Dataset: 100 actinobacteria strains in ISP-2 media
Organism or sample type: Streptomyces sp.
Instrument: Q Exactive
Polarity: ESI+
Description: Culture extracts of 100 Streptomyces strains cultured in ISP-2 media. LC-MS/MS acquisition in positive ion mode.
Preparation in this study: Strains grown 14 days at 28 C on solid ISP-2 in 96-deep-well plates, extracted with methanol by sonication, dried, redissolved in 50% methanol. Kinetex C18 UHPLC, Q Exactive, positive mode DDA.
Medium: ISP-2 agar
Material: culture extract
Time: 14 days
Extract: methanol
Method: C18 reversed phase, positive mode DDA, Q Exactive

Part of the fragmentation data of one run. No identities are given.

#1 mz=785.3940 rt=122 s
(119.0816 : 0.10)
(185.1650 : 0.24)
(195.0766 : 0.10)
(212.1032 : 0.09)
(213.1598 : 0.33)
(230.1137 : 1.00)
(231.1171 : 0.05)
(247.1084 : 0.05)
(292.1293 : 0.27)
(293.1133 : 0.21)
(296.1974 : 0.04)
(310.1399 : 0.18)
(314.2073 : 0.09)
(331.2345 : 0.04)
(333.1084 : 0.06)
(393.1760 : 0.06)
(394.1608 : 0.15)
(411.1879 : 0.26)
(424.2556 : 0.07)
(442.2654 : 0.04)

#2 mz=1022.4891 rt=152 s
(129.1024 : 0.01)
(186.0885 : 0.01)
(231.0830 : 0.01)
(240.9514 : 0.01)
(243.1345 : 0.01)
(282.0706 : 0.01)
(283.1398 : 0.02)
(308.2863 : 0.01)
(363.0348 : 0.01)
(397.1841 : 0.02)
(415.1939 : 0.01)
(440.2267 : 0.03)
(512.2098 : 0.13)
(663.2749 : 0.01)
(688.1581 : 0.01)
(726.3899 : 0.01)
(775.5789 : 0.01)
(794.3428 : 0.02)
(879.4313 : 0.03)
(907.4313 : 0.05)
(925.4365 : 0.08)
(1022.4907 : 1.00)

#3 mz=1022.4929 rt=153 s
(106.9749 : 0.01)
(129.1022 : 0.03)
(143.9371 : 0.02)
(229.1557 : 0.03)
(283.1414 : 0.02)
(361.8854 : 0.01)
(383.2325 : 0.02)
(440.2251 : 0.02)
(512.2095 : 0.16)
(513.2122 : 0.02)
(683.6008 : 0.02)
(724.6138 : 0.02)
(879.4349 : 0.03)
(907.4252 : 0.02)
(925.4382 : 0.07)
(1022.4904 : 1.00)

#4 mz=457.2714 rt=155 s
(126.0550 : 0.11)
(129.1023 : 0.04)
(195.1129 : 0.09)
(215.1393 : 0.04)
(229.1186 : 0.04)
(229.1548 : 1.00)
(230.1585 : 0.07)
(263.1392 : 0.23)
(344.1817 : 0.05)
(360.1920 : 0.34)

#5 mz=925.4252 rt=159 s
(155.0818 : 0.05)
(186.0873 : 0.05)
(225.1236 : 0.09)
(240.0980 : 0.16)
(258.1086 : 0.09)
(288.1191 : 0.37)
(298.1035 : 0.14)
(315.1299 : 0.12)
(354.1660 : 0.10)
(371.1926 : 0.05)
(482.2252 : 0.20)
(521.2379 : 0.04)
(522.2179 : 0.05)
(539.2462 : 1.00)
(540.2487 : 0.13)
(610.3210 : 0.04)

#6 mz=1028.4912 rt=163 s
(129.1022 : 0.37)
(186.1238 : 0.30)
(187.0715 : 0.14)
(229.1552 : 0.07)
(244.0925 : 0.23)
(268.1289 : 0.13)
(297.1556 : 0.10)
(301.1146 : 0.08)
(315.1662 : 0.09)
(325.1506 : 0.23)
(426.1984 : 0.09)
(454.1930 : 0.24)
(493.2058 : 0.07)
(511.2145 : 0.15)
(518.2820 : 0.13)
(575.3036 : 0.25)
(621.3018 : 0.10)
(750.3403 : 0.22)
(768.3527 : 0.40)
(897.3931 : 0.26)
(1010.4760 : 0.09)
(1028.4896 : 1.00)

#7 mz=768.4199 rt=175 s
(129.1023 : 0.05)
(169.0975 : 0.05)
(211.1439 : 0.05)
(213.0874 : 0.04)
(215.1392 : 0.06)
(229.1545 : 0.04)
(243.1342 : 0.23)
(244.1291 : 0.12)
(245.1134 : 1.00)
(246.1168 : 0.05)
(282.1809 : 0.05)
(316.1507 : 0.04)
(356.2178 : 0.05)
(411.2235 : 0.05)
(413.2032 : 0.23)

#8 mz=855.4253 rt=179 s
(126.0550 : 0.04)
(195.1129 : 0.07)
(213.1235 : 0.43)
(310.1763 : 0.28)
(350.1348 : 0.05)
(407.2292 : 1.00)
(408.2324 : 0.10)
(447.1880 : 0.06)

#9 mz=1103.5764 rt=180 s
(120.0809 : 0.09)
(129.1021 : 0.05)
(183.1495 : 0.05)
(204.1344 : 0.12)
(211.1445 : 0.05)
(262.1187 : 0.08)
(269.1496 : 0.05)
(301.1512 : 0.06)
(319.1616 : 0.34)
(326.1718 : 0.13)
(377.1469 : 0.10)
(383.1936 : 0.06)
(448.2192 : 0.07)
(476.2139 : 0.21)
(511.2886 : 0.19)
(529.2983 : 1.00)
(530.2606 : 0.08)
(530.2999 : 0.10)
(558.2563 : 0.05)
(575.2823 : 0.14)
(775.6055 : 0.05)
(1103.5770 : 0.23)

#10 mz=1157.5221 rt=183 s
(256.1445 : 0.11)
(283.1400 : 0.12)
(284.1243 : 0.06)
(284.1397 : 0.24)
(341.1610 : 0.13)
(368.2297 : 0.05)
(396.2243 : 0.15)
(398.1671 : 0.28)
(428.1932 : 0.11)
(466.2288 : 0.05)
(483.2559 : 0.06)
(494.2238 : 0.06)
(497.2139 : 0.05)
(511.2513 : 0.31)
(515.2247 : 0.07)
(550.2261 : 0.05)
(612.2408 : 0.04)
(629.2689 : 0.09)
(630.2519 : 0.18)
(647.2789 : 1.00)
(648.2814 : 0.12)
(760.3635 : 0.07)

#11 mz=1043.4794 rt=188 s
(125.0710 : 0.06)
(256.1445 : 0.18)
(266.1138 : 0.05)
(283.1402 : 0.15)
(284.1241 : 0.10)
(284.1392 : 0.49)
(341.1610 : 0.15)
(368.2292 : 0.06)
(381.1405 : 0.08)
(396.2244 : 0.20)
(398.1671 : 0.48)
(410.1833 : 0.07)
(428.1930 : 0.15)
(436.1830 : 0.07)
(466.2294 : 0.08)
(483.2562 : 0.11)
(494.2240 : 0.10)
(511.2513 : 0.50)
(515.2250 : 0.13)
(533.2355 : 1.00)
(534.2386 : 0.12)
(646.3199 : 0.12)

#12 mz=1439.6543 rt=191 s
(159.9556 : 0.03)
(159.9629 : 0.04)
(283.1406 : 0.02)
(284.1393 : 0.02)
(394.9359 : 0.01)
(397.1850 : 0.02)
(440.2268 : 0.02)
(455.1589 : 0.01)
(473.6534 : 0.01)
(512.2106 : 0.17)
(533.2350 : 0.06)
(592.2396 : 0.02)
(646.3198 : 0.02)
(695.5089 : 0.01)
(794.3461 : 0.02)
(821.7058 : 0.02)
(825.7376 : 0.01)
(890.3938 : 0.01)
(928.4614 : 0.02)
(1199.5818 : 0.02)
(1421.6451 : 0.03)
(1439.6554 : 1.00)

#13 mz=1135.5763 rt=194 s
(126.1703 : 0.04)
(214.2666 : 0.02)
(226.1198 : 0.02)
(229.1540 : 0.02)
(266.9784 : 0.02)
(283.1405 : 0.02)
(284.1248 : 0.02)
(288.2004 : 0.02)
(332.8575 : 0.02)
(512.2095 : 0.14)
(513.2189 : 0.02)
(663.2741 : 0.02)
(695.3279 : 0.02)
(726.8447 : 0.02)
(794.3446 : 0.02)
(827.9674 : 0.02)
(890.3983 : 0.04)
(895.4952 : 0.02)
(907.4252 : 0.02)
(1022.4895 : 0.05)
(1105.9495 : 0.02)
(1135.5736 : 1.00)

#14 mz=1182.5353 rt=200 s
(101.0711 : 0.08)
(185.0923 : 0.10)
(213.0865 : 0.21)
(229.1185 : 0.19)
(244.0927 : 0.15)
(253.1183 : 0.06)
(263.1022 : 0.15)
(328.1857 : 0.07)
(341.1456 : 1.00)
(362.1713 : 0.15)
(363.1663 : 0.15)
(459.1873 : 0.08)
(473.2025 : 0.06)
(476.2139 : 0.24)
(491.2143 : 0.24)
(492.2180 : 0.06)
(504.2093 : 0.45)
(590.2793 : 0.06)
(593.2569 : 0.88)
(594.2568 : 0.13)
(692.3226 : 0.07)
(1182.5504 : 0.29)

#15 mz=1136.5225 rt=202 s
(155.0816 : 0.07)
(201.1232 : 0.10)
(214.1186 : 0.06)
(229.1549 : 0.17)
(284.1242 : 0.56)
(312.1554 : 0.07)
(369.2136 : 0.24)
(397.2083 : 0.60)
(429.2340 : 0.13)
(449.2033 : 0.05)
(468.2824 : 0.12)
(478.2658 : 0.11)
(496.2768 : 0.42)
(497.2364 : 0.05)
(597.3255 : 0.06)
(610.3198 : 0.14)
(625.3209 : 0.13)
(709.3882 : 0.06)
(807.4230 : 0.09)
(825.4355 : 1.00)
(826.4415 : 0.14)
(923.4155 : 0.20)

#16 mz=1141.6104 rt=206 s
(169.1337 : 0.12)
(197.1286 : 0.44)
(229.1550 : 0.33)
(271.1399 : 0.12)
(296.1969 : 0.58)
(311.1356 : 0.11)
(316.1503 : 0.10)
(329.1466 : 0.15)
(382.1721 : 0.13)
(383.2293 : 0.19)
(400.1830 : 0.64)
(424.2195 : 0.19)
(442.2302 : 0.15)
(468.2451 : 0.17)
(485.2722 : 0.18)
(494.2607 : 0.18)
(512.2729 : 0.31)
(513.2666 : 0.35)
(596.3029 : 0.13)
(629.3511 : 1.00)
(630.3543 : 0.14)
(695.3718 : 0.18)

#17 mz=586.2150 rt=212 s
(133.0861 : 0.06)
(216.1133 : 0.16)
(217.0972 : 0.06)
(229.1550 : 0.09)
(231.0766 : 1.00)
(232.0806 : 0.05)
(276.0981 : 0.13)
(368.1239 : 0.08)
(396.1194 : 0.66)
(397.1225 : 0.09)
(438.1991 : 0.05)
(466.1936 : 0.16)

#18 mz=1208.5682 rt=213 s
(117.8409 : 0.01)
(247.2545 : 0.01)
(250.3136 : 0.01)
(283.1395 : 0.02)
(302.1509 : 0.03)
(303.8506 : 0.01)
(381.0117 : 0.01)
(397.1838 : 0.02)
(399.2243 : 0.03)
(415.1953 : 0.02)
(418.7693 : 0.02)
(509.1798 : 0.01)
(512.2104 : 0.17)
(592.2388 : 0.02)
(593.5081 : 0.02)
(623.5892 : 0.01)
(794.3417 : 0.02)
(901.3929 : 0.02)
(907.4271 : 0.04)
(961.5062 : 0.02)
(1022.4915 : 0.06)
(1208.5697 : 1.00)

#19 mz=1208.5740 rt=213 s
(117.1008 : 0.02)
(185.1109 : 0.02)
(253.1843 : 0.02)
(272.1384 : 0.02)
(302.1501 : 0.02)
(396.2246 : 0.02)
(399.2251 : 0.02)
(415.1947 : 0.03)
(440.2270 : 0.03)
(495.1883 : 0.02)
(512.2104 : 0.18)
(529.9855 : 0.02)
(530.3142 : 0.02)
(663.2767 : 0.02)
(780.8030 : 0.02)
(794.3444 : 0.03)
(907.4246 : 0.02)
(934.4379 : 0.02)
(934.7739 : 0.02)
(968.4918 : 0.03)
(1022.4893 : 0.03)
(1208.5695 : 1.00)

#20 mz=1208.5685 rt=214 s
(105.1183 : 0.02)
(138.0110 : 0.02)
(169.0601 : 0.02)
(183.1500 : 0.02)
(302.1502 : 0.03)
(355.9452 : 0.03)
(415.1959 : 0.05)
(512.2092 : 0.13)
(620.9341 : 0.03)
(638.3511 : 0.03)
(650.5276 : 0.03)
(879.1125 : 0.02)
(907.4331 : 0.03)
(1022.4949 : 0.03)
(1071.8762 : 0.03)
(1106.9692 : 0.03)
(1208.5697 : 1.00)

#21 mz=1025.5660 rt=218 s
(120.0808 : 0.05)
(245.1131 : 0.09)
(245.1282 : 0.05)
(342.1813 : 0.18)
(355.1612 : 0.07)
(427.2704 : 0.07)
(453.2132 : 0.06)
(455.2653 : 0.23)
(472.2919 : 0.10)
(486.2714 : 0.07)
(554.3338 : 0.06)
(555.3296 : 0.07)
(583.3240 : 0.65)
(584.3270 : 0.09)
(653.4020 : 0.07)
(654.3994 : 0.05)
(682.3925 : 0.18)
(753.4659 : 0.07)
(781.4608 : 0.28)
(782.4639 : 0.06)
(827.4301 : 1.00)
(828.4328 : 0.22)

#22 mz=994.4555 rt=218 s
(116.0705 : 0.12)
(233.1285 : 0.54)
(261.1235 : 1.00)
(262.1271 : 0.08)
(276.1342 : 0.08)
(279.1342 : 0.13)
(341.1092 : 0.07)
(358.1358 : 0.17)
(359.1195 : 0.17)
(376.1868 : 0.34)
(443.1557 : 0.08)
(460.1823 : 0.10)
(471.1507 : 0.07)
(488.1779 : 0.12)
(489.1591 : 0.09)
(489.2711 : 0.11)
(505.2048 : 0.20)
(506.1853 : 0.14)
(556.2414 : 0.07)
(584.2347 : 0.07)
(601.2611 : 0.09)
(619.2759 : 0.07)

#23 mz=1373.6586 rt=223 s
(120.0808 : 0.05)
(167.0817 : 0.09)
(195.0768 : 0.04)
(212.1031 : 0.42)
(229.1549 : 1.00)
(230.1586 : 0.04)
(314.1497 : 0.06)
(343.1981 : 0.06)
(401.1819 : 0.04)
(419.1924 : 0.05)
(440.2506 : 0.48)
(470.2043 : 0.05)
(498.1982 : 0.06)
(516.2074 : 0.12)
(534.2195 : 0.35)
(553.3349 : 0.08)
(605.2567 : 0.07)
(647.3047 : 0.10)
(803.3204 : 0.06)
(821.3314 : 0.09)
(916.4065 : 0.09)
(934.4162 : 0.14)

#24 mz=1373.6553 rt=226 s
(167.0815 : 0.15)
(184.1080 : 0.06)
(185.0922 : 0.08)
(212.1031 : 0.47)
(229.1548 : 1.00)
(314.1501 : 0.06)
(370.9254 : 0.06)
(419.1925 : 0.07)
(440.2510 : 0.46)
(452.1935 : 0.06)
(490.5226 : 0.05)
(516.2083 : 0.07)
(534.2200 : 0.42)
(553.3355 : 0.07)
(647.3022 : 0.10)
(648.5309 : 0.06)
(714.7242 : 0.06)
(821.3310 : 0.11)
(847.6178 : 0.07)
(916.4033 : 0.15)
(934.4114 : 0.14)
(976.4810 : 0.06)

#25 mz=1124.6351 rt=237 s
(120.0807 : 0.07)
(229.1184 : 0.06)
(245.1284 : 0.06)
(342.1812 : 0.21)
(344.1815 : 0.16)
(427.2704 : 0.09)
(453.2133 : 0.08)
(454.2299 : 0.11)
(455.2651 : 0.27)
(472.2917 : 0.13)
(486.2711 : 0.07)
(554.3339 : 0.07)
(555.3292 : 0.07)
(583.3240 : 0.77)
(584.3268 : 0.08)
(653.4020 : 0.08)
(654.3988 : 0.06)
(682.3923 : 0.25)
(753.4661 : 0.09)
(781.4610 : 0.33)
(926.4982 : 1.00)
(927.5010 : 0.20)

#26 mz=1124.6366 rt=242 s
(120.0807 : 0.08)
(229.1181 : 0.06)
(342.1814 : 0.19)
(344.1816 : 0.09)
(427.2704 : 0.07)
(453.2130 : 0.06)
(454.2294 : 0.07)
(455.2652 : 0.21)
(472.2916 : 0.13)
(486.2714 : 0.07)
(554.3337 : 0.06)
(555.3290 : 0.08)
(583.3241 : 0.69)
(584.3290 : 0.08)
(653.4021 : 0.06)
(654.3973 : 0.07)
(682.3925 : 0.21)
(753.4659 : 0.07)
(781.4620 : 0.30)
(782.4619 : 0.07)
(926.4982 : 1.00)
(927.5013 : 0.20)

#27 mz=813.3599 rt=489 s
(387.0514 : 0.26)
(415.0463 : 0.05)
(433.0569 : 1.00)
(434.0599 : 0.09)
(813.3608 : 0.12)

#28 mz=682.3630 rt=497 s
(123.0417 : 0.05)
(525.1804 : 0.21)
(527.1866 : 0.09)
(528.1887 : 0.11)
(552.3312 : 0.05)
(581.2433 : 1.00)
(582.2465 : 0.15)
(583.2493 : 0.16)
(584.2522 : 0.40)
(585.2545 : 0.11)
(637.3058 : 0.43)
(638.3083 : 0.10)
(640.3148 : 0.06)

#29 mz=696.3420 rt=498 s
(525.1804 : 0.30)
(526.1838 : 0.04)
(581.2435 : 1.00)
(582.2467 : 0.17)
(637.3060 : 0.28)
(638.3094 : 0.06)

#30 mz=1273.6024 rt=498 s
(525.1805 : 0.28)
(581.2433 : 1.00)
(582.2470 : 0.08)
(637.3060 : 0.31)

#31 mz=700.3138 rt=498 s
(659.2877 : 1.00)
(660.2908 : 0.23)
(700.3143 : 0.19)

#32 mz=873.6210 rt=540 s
(441.2978 : 0.87)
(442.3016 : 0.10)
(455.3133 : 1.00)
(456.3171 : 0.12)
(496.3394 : 0.05)

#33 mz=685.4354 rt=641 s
(100.0276 : 0.05)
(104.8526 : 0.05)
(123.0417 : 0.22)
(137.0573 : 0.09)
(181.0831 : 0.06)
(183.0629 : 0.06)
(237.1104 : 0.05)
(244.2490 : 0.05)
(313.8686 : 0.08)
(313.8825 : 0.10)
(313.8993 : 0.10)
(313.9512 : 0.05)
(548.0448 : 0.05)
(585.2189 : 0.05)
(685.4369 : 1.00)

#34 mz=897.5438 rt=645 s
(226.9517 : 0.10)
(286.9904 : 1.00)
(287.9938 : 0.05)
(762.5018 : 0.14)
(897.5439 : 0.34)
